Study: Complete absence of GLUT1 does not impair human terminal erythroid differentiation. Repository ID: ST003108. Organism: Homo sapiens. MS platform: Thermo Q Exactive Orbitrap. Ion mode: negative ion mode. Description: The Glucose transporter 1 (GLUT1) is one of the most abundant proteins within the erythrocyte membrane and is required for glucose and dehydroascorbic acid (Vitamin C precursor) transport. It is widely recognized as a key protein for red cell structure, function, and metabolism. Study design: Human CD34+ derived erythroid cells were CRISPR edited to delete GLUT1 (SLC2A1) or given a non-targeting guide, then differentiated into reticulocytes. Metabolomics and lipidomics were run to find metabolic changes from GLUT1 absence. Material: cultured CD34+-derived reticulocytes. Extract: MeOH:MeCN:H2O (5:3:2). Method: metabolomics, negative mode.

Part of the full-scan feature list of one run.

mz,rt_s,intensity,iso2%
502.8404,44,6.9e3,-
492.8123,44,4.3e3,-
422.8286,44,3.8e3,-
130.9562,45,3.3e4,-
364.8694,45,3.0e4,-
234.9806,45,2.6e4,-
296.8820,45,1.7e4,-
212.9202,45,1.7e4,-
302.9684,45,1.5e4,-
536.8627,45,1.2e4,-
636.7965,45,1.0e4,-
486.8655,45,9.5e3,-
706.7439,45,9.1e3,-
674.7966,45,8.3e3,-
604.8498,45,7.6e3,-
704.7834,45,7.4e3,-
434.8534,45,7.1e3,-
788.7458,45,6.4e3,-
448.8304,45,6.2e3,-
774.7313,45,5.9e3,-
476.8375,45,5.5e3,-
498.8652,45,5.0e3,-
354.8616,45,4.5e3,-
598.7770,45,4.1e3,-
682.7386,45,4.0e3,-
236.9390,45,4.3e4,-
304.9268,45,4.2e4,-
320.9006,45,2.8e4,-
288.9528,45,2.8e4,-
454.8599,45,2.4e4,-
370.8985,45,2.3e4,-
538.8211,45,2.2e4,-
318.9424,45,2.2e4,-
250.9548,45,2.0e4,-
554.7947,45,1.8e4,-
334.9167,45,1.7e4,-
606.8088,45,1.7e4,-
622.7824,45,1.6e4,-
522.8470,45,1.6e4,-
388.8882,45,1.6e4,-
